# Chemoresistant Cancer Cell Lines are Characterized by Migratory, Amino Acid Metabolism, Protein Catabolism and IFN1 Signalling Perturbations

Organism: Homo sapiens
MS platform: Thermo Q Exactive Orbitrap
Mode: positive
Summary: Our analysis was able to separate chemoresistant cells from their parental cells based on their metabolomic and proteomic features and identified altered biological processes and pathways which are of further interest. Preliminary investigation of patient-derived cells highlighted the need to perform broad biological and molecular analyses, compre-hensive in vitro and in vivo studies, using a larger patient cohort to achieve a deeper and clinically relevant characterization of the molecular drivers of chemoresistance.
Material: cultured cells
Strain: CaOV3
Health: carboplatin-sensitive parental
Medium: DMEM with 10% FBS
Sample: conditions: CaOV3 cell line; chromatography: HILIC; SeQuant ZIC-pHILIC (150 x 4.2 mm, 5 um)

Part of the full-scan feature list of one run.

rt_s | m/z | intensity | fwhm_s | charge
949 | 499.8974 | 1.1e6 | 10 | -
950 | 106.9718 | 5.7e6 | 28 | -
950 | 275.9503 | 5.6e6 | 11 | -
950 | 212.9360 | 5.4e6 | 23 | -
950 | 393.9323 | 3.1e6 | 11 | -
950 | 371.9244 | 2.3e6 | 9 | -
950 | 437.8958 | 2.2e6 | 11 | -
950 | 561.8967 | 1.8e6 | 12 | -
950 | 645.8793 | 1.6e6 | 11 | -
950 | 267.0001 | 1.5e6 | 8 | -
950 | 337.9506 | 1.4e6 | 11 | -
950 | 589.8977 | 1.2e6 | 14 | -
950 | 443.9145 | 1.1e6 | 13 | -
950 | 316.9826 | 1.1e6 | 7 | -
950 | 128.9715 | 1.1e6 | 10 | -
950 | 306.9930 | 9.9e5 | 9 | -
951 | 265.9601 | 5.7e6 | 10 | -
951 | 539.9160 | 3.5e6 | 12 | 1
951 | 225.9676 | 3.3e6 | 10 | -
951 | 110.0715 | 3.0e6 | 65 | -
951 | 309.9500 | 2.8e6 | 11 | -
951 | 161.1286 | 2.6e6 | 17 | -
951 | 381.9153 | 2.4e6 | 12 | -
951 | 359.9334 | 1.7e6 | 12 | -
951 | 623.8971 | 1.6e6 | 13 | 1
951 | 148.0798 | 1.4e6 | 43 | -
951 | 322.9814 | 1.3e6 | 7 | -
951 | 178.0589 | 1.3e6 | 21 | -
951 | 729.8591 | 1.2e6 | 12 | -
951 | 130.9580 | 1.2e6 | 26 | -
951 | 791.8605 | 1.1e6 | 10 | 1
951 | 157.0739 | 9.5e5 | 50 | -
951 | 315.9428 | 2.7e6 | 12 | -
951 | 297.0104 | 2.2e6 | 10 | -
951 | 372.9642 | 1.5e6 | 9 | -
951 | 247.0280 | 1.5e6 | 8 | -
951 | 707.8795 | 1.4e6 | 12 | -
951 | 477.9175 | 1.3e6 | 11 | -
951 | 415.9142 | 1.2e6 | 10 | -
951 | 813.8425 | 1.1e6 | 12 | -
951 | 498.9750 | 9.6e5 | 9 | -
952 | 352.9922 | 2.0e6 | 9 | -
952 | 128.9353 | 1.4e6 | 5 | -
952 | 436.9745 | 1.2e6 | 8 | -
952 | 128.9672 | 1.1e6 | 21 | -
952 | 402.9753 | 9.4e5 | 8 | -
953 | 358.9184 | 5.4e6 | 24 | -
953 | 339.9605 | 4.0e6 | 13 | -
953 | 190.0065 | 2.7e6 | 14 | -
953 | 317.9784 | 2.3e6 | 12 | -
953 | 170.0927 | 2.1e6 | 88 | -
953 | 485.9436 | 1.5e6 | 14 | -
953 | 318.9930 | 1.3e6 | 9 | -
953 | 582.9573 | 1.2e6 | 8 | -
953 | 269.0096 | 9.9e5 | 8 | -
954 | 295.9706 | 3.3e6 | 12 | -
954 | 401.9608 | 2.1e6 | 12 | -
954 | 277.0382 | 2.0e6 | 8 | -
954 | 88.0394 | 1.4e6 | 11 | -
954 | 299.0204 | 1.2e6 | 7 | -
955 | 569.9257 | 2.8e6 | 13 | 1
955 | 423.9429 | 2.7e6 | 12 | -
955 | 277.9597 | 1.6e6 | 11 | -
955 | 192.0261 | 1.5e6 | 19 | -
955 | 507.9253 | 1.2e6 | 13 | -
956 | 361.9425 | 3.4e6 | 12 | -
956 | 231.0977 | 1.6e6 | 15 | -
956 | 383.0029 | 1.2e6 | 8 | -
956 | 196.0399 | 1.0e6 | 13 | -
956 | 316.9545 | 9.7e5 | 16 | -
956 | 675.8894 | 9.4e5 | 12 | -
957 | 274.9354 | 4.6e6 | 24 | -
957 | 297.9710 | 1.3e6 | 16 | -
957 | 591.9073 | 1.3e6 | 12 | -
957 | 128.9437 | 1.3e6 | 27 | -
957 | 653.9087 | 1.2e6 | 13 | -
957 | 90.0551 | 9.3e5 | 53 | -
958 | 402.8824 | 3.7e6 | 22 | -
958 | 464.8832 | 3.7e6 | 22 | -
958 | 486.8669 | 2.5e6 | 20 | -
958 | 208.9386 | 1.3e6 | 21 | -
959 | 252.9284 | 5.1e6 | 24 | -
959 | 610.8654 | 3.4e6 | 20 | -
959 | 424.8639 | 1.9e6 | 20 | -
959 | 202.0687 | 1.7e6 | 33 | -
959 | 444.9718 | 1.4e6 | 10 | -
959 | 148.0969 | 1.1e6 | 17 | -
960 | 548.8660 | 3.7e6 | 22 | -
960 | 235.9964 | 2.8e6 | 16 | -
960 | 442.9012 | 2.8e6 | 23 | -
960 | 257.9784 | 2.4e6 | 15 | -
960 | 152.9485 | 9.8e5 | 21 | -
960 | 363.9429 | 9.5e5 | 12 | -
961 | 632.8474 | 3.0e6 | 16 | 1
961 | 716.8296 | 1.8e6 | 20 | -
961 | 800.8111 | 1.6e6 | 13 | -
961 | 778.8290 | 1.4e6 | 15 | -
961 | 380.8748 | 3.5e6 | 21 | -
961 | 446.8458 | 1.9e6 | 21 | -
961 | 346.1109 | 1.5e6 | 9 | -
961 | 570.8474 | 1.5e6 | 20 | -
961 | 358.8932 | 9.5e5 | 21 | -
962 | 694.8467 | 2.8e6 | 21 | -
962 | 230.1864 | 1.2e6 | 22 | -
962 | 884.7941 | 1.1e6 | 17 | -
962 | 654.8287 | 9.5e5 | 16 | -
963 | 324.1289 | 1.7e6 | 12 | -
964 | 120.0657 | 3.2e6 | 56 | -
964 | 330.0731 | 1.6e6 | 37 | -
965 | 146.1653 | 1.8e6 | 181 | -
967 | 641.2985 | 2.1e6 | 16 | 1
967 | 564.8391 | 1.4e6 | 15 | -
968 | 396.8744 | 2.6e6 | 14 | -
968 | 396.8483 | 1.1e6 | 14 | -
968 | 418.8560 | 1.1e6 | 14 | -
969 | 290.8842 | 4.0e6 | 14 | -
969 | 312.8921 | 3.4e6 | 16 | -
969 | 542.8578 | 2.7e6 | 13 | -
969 | 356.8556 | 2.3e6 | 13 | -
969 | 626.8398 | 1.2e6 | 13 | -
969 | 648.8209 | 1.1e6 | 13 | -
969 | 502.8399 | 9.7e5 | 14 | -
970 | 334.8740 | 3.3e6 | 14 | -
970 | 331.1475 | 2.5e6 | 15 | -
970 | 365.1054 | 1.8e6 | 30 | -
970 | 268.9032 | 1.3e6 | 15 | -
970 | 480.8569 | 1.1e6 | 14 | -
970 | 360.1500 | 9.5e5 | 16 | -
971 | 228.9100 | 1.7e6 | 15 | -
971 | 374.8921 | 1.2e6 | 15 | -
971 | 290.9095 | 9.9e5 | 16 | -
972 | 458.8751 | 1.1e6 | 14 | -
972 | 306.8579 | 1.6e6 | 12 | -
972 | 350.8480 | 1.5e6 | 13 | -
972 | 558.8310 | 1.5e6 | 11 | -
972 | 412.8485 | 1.2e6 | 12 | -
973 | 266.8656 | 4.1e6 | 16 | -
974 | 178.0864 | 1.7e6 | 69 | -
975 | 618.1986 | 2.3e6 | 13 | -
975 | 186.9117 | 1.6e6 | 7 | -
975 | 823.5944 | 1.4e6 | 12 | 2
975 | 823.4286 | 1.3e6 | 15 | 3
975 | 705.7963 | 1.0e6 | 16 | -
975 | 407.1094 | 9.4e5 | 11 | -
976 | 164.0741 | 3.7e6 | 16 | -
976 | 618.0734 | 3.2e6 | 12 | -
976 | 706.2255 | 3.0e6 | 9 | -
976 | 385.1276 | 1.9e6 | 15 | 1
976 | 328.8661 | 1.8e6 | 16 | -
976 | 618.4489 | 1.1e6 | 6 | -
977 | 164.9302 | 4.7e6 | 7 | -
977 | 617.9483 | 3.5e6 | 14 | -
977 | 617.8229 | 2.7e6 | 12 | 2
977 | 202.8851 | 2.3e6 | 8 | -
977 | 706.3694 | 1.9e6 | 14 | -
977 | 242.8785 | 1.5e6 | 9 | -
977 | 918.0364 | 1.0e6 | 14 | -
978 | 706.0827 | 3.1e6 | 12 | -
978 | 705.9396 | 2.3e6 | 9 | -
978 | 706.6531 | 9.7e5 | 16 | -
979 | 258.8524 | 1.8e6 | 10 | -
979 | 278.8810 | 1.2e6 | 8 | -
979 | 220.8965 | 1.0e6 | 11 | -
980 | 180.9041 | 6.6e6 | 10 | -
980 | 158.9222 | 5.7e6 | 13 | -
980 | 148.0606 | 4.8e6 | 49 | -
980 | 706.5118 | 1.8e6 | 7 | -
980 | 823.9297 | 1.2e6 | 8 | -
980 | 617.6970 | 1.2e6 | 18 | -
980 | 354.0771 | 1.1e6 | 10 | -
981 | 218.8591 | 2.2e6 | 10 | -
981 | 841.9499 | 1.2e6 | 12 | -
981 | 841.7009 | 1.0e6 | 22 | 2
981 | 843.6977 | 9.7e5 | 7 | -
982 | 196.8780 | 5.1e6 | 16 | -
982 | 274.8264 | 1.2e6 | 14 | -
983 | 200.8941 | 5.7e6 | 23 | -
983 | 218.0426 | 1.9e6 | 19 | -
983 | 180.0867 | 1.3e6 | 30 | -
983 | 206.9669 | 1.2e6 | 12 | -
983 | 222.0294 | 4.0e6 | 38 | -
983 | 370.0507 | 2.0e6 | 11 | 1
983 | 276.1555 | 1.4e6 | 15 | -
983 | 194.0334 | 1.1e6 | 15 | -
983 | 244.8840 | 1.1e6 | 22 | -
985 | 351.1876 | 2.6e6 | 15 | -
985 | 234.8333 | 1.8e6 | 15 | -
985 | 122.9457 | 1.5e6 | 27 | -
985 | 766.7761 | 1.4e6 | 6 | -
985 | 386.0250 | 1.4e6 | 11 | -
987 | 282.8396 | 3.4e6 | 19 | -
987 | 344.8402 | 1.8e6 | 19 | -
987 | 918.1267 | 1.0e6 | 14 | -
987 | 338.8064 | 1.0e6 | 15 | -
988 | 327.5966 | 2.6e6 | 16 | 2
988 | 777.2613 | 1.0e6 | 15 | -
989 | 259.0252 | 1.2e6 | 56 | -
989 | 219.0268 | 1.1e6 | 34 | -
990 | 174.8961 | 4.7e6 | 28 | -
990 | 212.8520 | 3.9e6 | 30 | -
